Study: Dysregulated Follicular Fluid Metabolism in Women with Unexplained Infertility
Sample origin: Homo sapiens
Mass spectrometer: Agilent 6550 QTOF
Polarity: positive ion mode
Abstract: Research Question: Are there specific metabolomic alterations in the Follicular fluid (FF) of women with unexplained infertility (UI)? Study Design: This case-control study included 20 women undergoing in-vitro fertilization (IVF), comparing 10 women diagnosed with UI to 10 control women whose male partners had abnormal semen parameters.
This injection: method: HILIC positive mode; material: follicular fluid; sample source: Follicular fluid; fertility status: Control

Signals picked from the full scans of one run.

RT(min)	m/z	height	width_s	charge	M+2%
17.66	890.8052	5.0e3	16	1	-
17.66	579.5291	4.7e3	39	-	-
17.66	331.2814	4.3e3	28	-	-
17.66	565.5147	3.8e3	15	-	-
17.66	200.0720	2.3e3	208	-	-
17.72	532.4022	7.7e3	46	-	-
17.72	239.1047	5.9e3	57	-	-
17.72	200.0926	4.1e3	127	-	-
17.72	141.0352	2.5e3	266	-	-
17.79	376.3390	5.9e3	67	-	-
17.79	144.9806	2.4e3	171	-	-
17.87	217.0880	3.1e3	222	-	-
17.87	713.0606	2.2e3	183	-	-
17.87	550.6234	2.0e3	205	-	-
17.94	281.1383	3.2e3	85	-	-
17.94	202.1081	1.8e3	111	-	-
17.94	715.0578	1.7e3	145	-	-
18.01	230.1038	7.6e3	202	-	-
18.01	711.0638	2.0e3	175	-	-
18.01	213.0773	1.7e3	42	-	-
18.01	325.1752	1.3e3	30	-	-
18.15	400.3024	1.6e3	162	-	-
18.15	103.0855	1.5e3	115	-	-
18.15	521.3313	1.5e3	119	-	-
18.22	485.3546	1.9e3	72	-	-
18.29	200.2352	3.8e3	111	-	-
18.29	593.9395	1.5e3	38	-	-
18.36	482.2591	1.6e3	76	-	-
18.36	290.1213	1.5e3	76	-	-
18.43	447.1286	2.6e3	195	-	-
18.43	312.3596	2.2e3	234	-	-
18.43	615.9517	1.6e3	141	-	-
18.43	214.1346	1.5e3	30	-	-
18.50	280.1888	1.8e3	47	-	-
18.50	155.0982	1.6e3	30	-	-
18.50	637.9651	1.5e3	133	-	-
18.50	339.1576	1.5e3	55	-	-
18.50	284.1707	1.4e3	47	-	-
18.50	113.0698	1.4e3	42	-	-
18.58	251.1155	3.0e3	198	-	-
18.58	776.5664	1.9e3	269	-	-
18.58	408.3642	1.6e3	145	-	-
18.65	725.5144	1.6e3	191	-	-
18.65	447.3422	1.3e3	30	-	-
18.65	790.5813	1.3e3	38	-	-
18.79	659.4792	2.1e3	175	-	-
18.79	445.2103	1.5e3	42	-	-
18.86	327.1979	1.9e3	72	-	-
18.93	280.1841	1.5e3	30	-	-
19.00	340.3907	1.8e3	204	-	-
19.00	264.1038	1.4e3	47	-	-
19.00	513.5031	1.3e3	21	-	-
19.07	565.2943	1.3e3	34	-	-
19.21	607.2600	1.7e3	166	-	-
19.21	214.1351	1.5e3	30	-	-
19.35	545.4545	1.4e3	39	-	-
19.43	281.1430	2.3e3	73	-	-
19.43	790.5812	1.3e3	47	-	-
19.50	271.1000	1.4e3	119	-	-
19.57	366.2010	2.0e3	47	-	-
19.57	180.1111	1.7e3	183	-	-
19.57	280.1879	1.5e3	81	-	-
19.57	724.5088	1.2e3	34	-	-
19.64	445.2083	1.4e3	47	-	-
19.64	685.6105	1.4e3	30	-	-
19.71	483.3692	1.7e3	149	-	-
19.71	340.3496	1.4e3	73	-	-
19.71	113.0042	1.3e3	34	-	-
19.78	272.1827	1.7e3	199	-	-
19.78	383.1942	1.3e3	22	-	-
19.86	316.2819	1.4e3	43	-	-
19.86	380.3340	1.3e3	35	-	-
19.93	736.5356	1.8e3	243	-	-
19.93	202.1157	1.4e3	43	-	-
19.93	523.4675	1.4e3	60	-	-
19.93	509.4989	1.3e3	26	-	-
20.00	180.0788	1.4e3	120	-	-
20.00	840.5608	1.3e3	103	-	-
20.00	120.0835	1.2e3	39	-	-
20.07	652.6483	1.5e3	120	-	-
20.07	513.5024	1.3e3	35	-	-
20.14	115.1224	1.7e3	209	-	-
20.14	555.8503	1.6e3	73	-	-
20.14	782.7131	1.2e3	30	-	-
20.22	141.1196	1.7e3	98	-	-
20.22	659.5044	1.7e3	60	-	-
20.22	157.1142	1.3e3	35	-	-
20.29	434.7765	2.3e3	54	-	-
20.29	248.0701	1.5e3	64	-	-
20.35	532.3815	6.6e3	170	-	-
20.35	123.0908	2.2e3	216	-	-
20.35	271.1004	1.6e3	30	-	-
20.35	265.1741	1.6e3	43	-	-
20.43	527.4286	1.7e3	238	-	-
20.50	136.1104	2.5e3	247	-	-
20.50	101.0702	1.9e3	179	-	-
20.50	616.4599	1.7e3	187	-	-
20.50	139.0228	1.5e3	34	-	-
20.57	747.5262	1.7e3	196	-	-
20.57	565.2950	1.6e3	80	-	-
20.57	151.0940	1.4e3	38	-	-
20.64	119.0589	1.9e3	256	-	-
20.64	112.0487	1.4e3	95	-	-
20.71	753.5131	2.0e3	290	-	-
20.71	219.0847	1.3e3	29	-	-
20.78	327.1988	1.9e3	120	-	-
20.78	104.9988	1.7e3	115	-	-
20.78	207.1225	1.7e3	208	-	-
20.78	495.2620	1.6e3	50	-	-
20.84	295.2467	1.9e3	266	-	-
20.84	489.3567	1.7e3	212	-	-
20.84	113.0040	1.6e3	72	-	-
20.84	541.5333	1.5e3	81	-	-
20.91	202.1124	1.6e3	42	-	-
20.91	625.6208	1.6e3	114	-	-
20.91	321.3128	1.5e3	72	-	-
20.91	852.7893	1.5e3	41	-	-
21.00	685.6087	1.8e3	93	-	-
21.00	629.5485	1.6e3	76	-	-
21.06	310.9228	8.0e3	22	-	-
21.06	279.0166	7.9e3	22	-	-
21.06	859.2540	3.7e3	42	-	-
21.06	360.3164	2.1e3	81	-	-
21.06	340.3489	1.7e3	47	-	-
21.13	572.4826	2.0e3	145	-	-
21.13	573.4625	1.8e3	161	-	-
21.13	316.2815	1.6e3	37	-	-
21.13	746.5529	1.6e3	196	-	-
21.18	621.3886	1.7e3	173	-	-
21.18	732.5403	1.6e3	196	-	-
21.18	423.2701	1.6e3	68	-	-
21.28	659.4770	2.1e3	60	-	-
21.28	413.3216	2.1e3	38	-	-
21.28	849.7647	1.8e3	55	-	-
21.28	184.1421	1.7e3	38	-	-
21.28	103.0199	1.7e3	170	-	-
21.28	408.3648	1.6e3	34	-	-
21.28	834.7463	1.6e3	55	-	-
21.33	339.1588	2.4e3	17	-	-
21.33	380.3340	2.3e3	39	-	-
21.33	445.2846	2.0e3	225	-	-
21.33	766.6817	1.9e3	90	-	-
21.33	475.2671	1.8e3	217	-	-
21.33	551.3238	1.5e3	47	-	-
21.41	532.3812	6.5e3	61	-	-
21.41	311.1249	5.1e3	26	-	-
21.41	455.1150	2.2e3	92	-	-
21.41	369.3471	2.1e3	30	-	-
21.41	415.3381	2.0e3	264	-	-
21.41	537.3031	1.7e3	73	-	-
21.41	404.1430	1.5e3	30	-	-
21.41	455.3314	1.5e3	37	-	-
21.47	407.2276	2.1e3	34	-	-
21.47	590.4579	2.0e3	222	-	-
21.47	219.0841	1.6e3	28	-	-
21.56	202.2254	6.7e3	40	-	-
21.56	387.1335	3.0e3	46	-	-
21.56	141.1197	1.9e3	17	-	-
21.56	161.1344	1.7e3	178	-	-
21.56	539.2820	1.6e3	25	-	-
21.56	792.6945	1.6e3	93	-	-
21.61	357.1448	5.0e3	48	1	-
21.61	373.1187	3.7e3	46	-	-
21.61	448.2550	1.9e3	47	-	-
21.61	248.0698	1.8e3	69	-	-
21.69	475.2903	4.4e3	17	-	-
21.69	323.1660	1.6e3	30	-	-
21.75	280.1745	2.1e3	46	-	-
21.75	169.1429	2.1e3	75	-	-
21.75	343.1289	2.1e3	17	-	-
21.84	606.4711	5.0e3	25	-	-
21.84	385.1768	4.6e3	61	-	-
21.84	401.1492	2.3e3	42	-	-
21.84	592.4551	2.3e3	17	-	-
21.84	264.1043	1.7e3	43	-	-
21.84	872.7612	1.5e3	34	-	-
21.98	281.2928	2.1e3	304	-	-
21.98	200.0719	2.0e3	38	-	-
21.98	323.1977	1.6e3	43	-	-
22.04	372.1774	1.7e3	22	-	-
22.20	454.2648	1.8e3	43	-	-
22.20	401.1811	1.7e3	63	-	-
22.27	184.1423	1.4e3	32	-	-
22.57	217.1013	3.0e3	252	-	-
22.57	376.1863	1.8e3	53	-	-
22.62	339.2068	1.9e3	38	-	-
